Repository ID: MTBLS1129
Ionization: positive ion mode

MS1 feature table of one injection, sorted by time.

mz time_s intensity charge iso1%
830.564 433 3.2e3 - -
672.420 433 2.7e3 - -
751.394 433 1.4e4 1 37
804.548 433 1.2e4 1 33
567.271 433 8.5e3 1 28
741.532 433 7.2e3 1 54
283.141 433 5.8e3 - -
802.534 433 5.4e3 - -
778.536 433 5.3e3 1 44
254.154 433 5.0e3 - -
561.250 433 5.0e3 1 33
259.170 433 4.9e3 - -
835.668 433 4.5e3 - -
867.538 433 4.5e3 1 41
244.654 433 4.4e3 - -
788.608 433 4.0e3 - -
505.780 433 2.8e3 - -
589.251 433 2.8e3 - -
547.359 433 2.7e3 - -
753.580 433 2.6e3 - -
253.649 434 1.9e4 - -
969.593 434 1.9e4 1 43
450.331 434 1.8e4 1 21
808.580 434 1.6e4 1 38
392.291 434 1.1e4 1 20
477.313 434 8.3e3 2 50
282.143 434 7.3e3 - -
300.289 434 6.4e3 1 21
265.166 434 6.2e3 2 44
752.520 434 5.9e3 - -
513.263 434 5.9e3 2 65
353.264 434 5.6e3 - -
425.300 434 5.5e3 - -
987.566 434 4.9e3 1 53
504.778 434 4.9e3 - -
468.562 434 4.8e3 - -
953.620 434 4.5e3 1 61
563.274 434 4.4e3 - -
788.621 434 4.3e3 - -
423.285 434 3.9e3 - -
865.526 434 3.6e3 1 51
917.557 434 3.0e3 1 60
736.935 434 3.0e3 - -
975.610 434 2.9e3 1 52
754.534 434 2.9e3 - -
725.832 434 2.7e3 - -
445.268 434 2.3e4 1 19
550.281 434 1.9e4 - -
484.251 434 1.8e4 - -
312.324 434 1.7e4 1 20
448.318 434 1.6e4 - -
488.537 434 1.2e4 - -
467.938 434 1.2e4 - -
534.302 434 1.1e4 1 40
502.260 434 1.0e4 1 20
506.292 434 9.9e3 - -
931.648 434 9.5e3 1 44
463.251 434 8.5e3 1 25
854.566 434 6.8e3 1 50
572.263 434 6.4e3 1 29
478.326 434 6.0e3 - -
447.281 434 4.2e3 - -
565.264 434 4.0e3 - -
262.630 434 4.0e3 - -
472.337 434 3.6e3 - -
496.287 434 3.6e3 2 68
991.578 434 3.4e3 1 41
634.233 434 3.0e3 - -
479.241 434 2.9e3 - -
337.273 434 2.8e3 - -
604.201 434 2.7e3 - -
926.552 434 2.7e3 - -
261.646 434 7.7e3 - -
603.925 434 4.7e3 2 91
552.294 434 4.0e3 - -
757.547 434 2.7e3 - -
274.168 435 4.2e3 - -
733.402 435 1.2e4 1 45
273.663 435 5.2e3 - -
473.299 435 4.8e3 - -
294.618 435 4.1e3 - -
379.283 435 1.0e4 1 22
507.332 435 5.0e3 2 50
209.119 435 4.4e3 2 35
767.403 435 2.6e3 1 37
401.265 436 9.3e3 1 22
594.344 436 3.0e3 - -
104.106 436 2.0e4 1 6
274.673 436 1.3e4 2 31
374.302 436 4.5e3 - -
445.120 436 2.9e3 1 46
282.277 436 3.4e3 - -
485.112 437 1.4e4 1 40
388.392 437 6.5e3 1 27
788.611 437 3.4e3 - -
496.338 437 2.9e3 - -
534.358 437 4.3e3 - -
258.130 437 3.8e3 - -
460.415 438 1.8e4 1 31
317.180 438 1.2e4 1 22
335.151 438 7.4e3 1 19
598.383 438 2.8e3 - -
478.386 438 1.2e4 1 28
751.411 439 9.9e3 - -
185.117 439 3.7e3 - -
425.214 439 2.7e3 - -
514.325 439 1.2e4 - -
265.650 439 4.3e3 - -
504.399 439 3.2e3 - -
377.265 440 1.2e4 1 23
263.237 440 1.2e4 - -
337.274 440 1.0e4 - -
319.195 440 3.2e3 - -
548.403 440 3.1e3 2 42
526.431 440 2.6e3 1 31
439.236 440 1.2e4 1 21
245.227 440 5.5e3 - -
534.389 440 4.0e3 1 26
730.529 440 3.9e3 - -
197.621 440 2.8e3 - -
536.407 441 8.5e3 - -
355.283 441 7.4e3 1 33
245.224 441 4.8e3 - -
186.981 441 4.8e3 - -
311.254 441 3.5e3 1 19
165.989 442 8.9e3 - -
398.761 442 2.8e3 - -
326.305 442 6.6e3 1 21
788.619 442 4.0e3 - -
145.954 442 3.7e3 - -
337.104 442 3.7e3 - -
538.343 442 3.1e3 - -
143.959 443 8.0e3 - -
340.393 443 7.1e3 - -
344.261 443 4.2e3 1 21
184.985 443 1.3e4 - -
508.434 443 6.1e3 1 29
516.388 443 3.1e3 1 37
424.776 443 3.0e3 - -
239.969 443 2.8e3 - -
361.233 443 1.4e4 - -
371.765 443 8.2e3 2 47
125.083 444 6.6e3 - -
201.974 444 3.7e3 - -
229.139 444 4.6e3 - -
273.917 444 3.4e3 - -
305.247 444 3.1e3 - -
472.361 444 4.7e3 - -
478.328 444 5.1e3 1 25
751.390 444 4.4e3 - -
496.339 445 1.6e4 1 20
518.319 445 3.1e3 - -
217.104 445 7.3e3 - -
428.335 445 6.4e3 - -
166.107 445 3.2e3 - -
371.264 445 2.0e4 - -
538.386 446 2.2e4 1 24
570.456 446 2.8e3 - -
133.063 447 3.9e3 - -
560.371 447 7.4e3 1 28
694.464 447 4.2e3 1 40
497.151 448 4.8e3 - -
410.253 448 3.8e3 1 39
526.430 448 3.2e3 - -
808.581 448 2.2e4 1 34
778.534 448 1.6e4 1 40
293.225 448 1.3e4 1 22
329.574 448 1.1e4 - -
717.415 448 1.0e4 1 39
735.390 448 8.5e3 1 43
382.165 448 6.3e3 - -
540.342 448 6.0e3 1 28
470.420 448 5.9e3 - -
389.166 448 5.7e3 1 21
259.170 448 5.1e3 - -
269.227 448 4.6e3 - -
452.172 448 4.6e3 - -
247.167 448 4.6e3 - -
383.166 448 4.5e3 - -
754.532 448 4.4e3 1 28
128.061 448 4.3e3 - -
830.564 448 4.3e3 1 31
768.554 448 3.5e3 - -
245.151 448 3.5e3 - -
779.384 448 3.3e3 1 49
515.126 448 3.3e3 - -
816.585 448 2.8e3 1 49
467.116 448 2.8e3 1 36
218.151 448 2.7e3 - -
320.145 448 2.7e3 - -
435.180 448 1.3e4 1 23
752.522 448 1.2e4 1 35
854.564 448 1.1e4 1 50
828.547 448 7.7e3 1 42
802.535 448 6.5e3 - -
766.569 448 5.1e3 1 33
453.158 448 4.7e3 1 31
115.053 448 4.1e3 - -
424.169 448 3.9e3 - -
419.203 448 3.8e3 - -
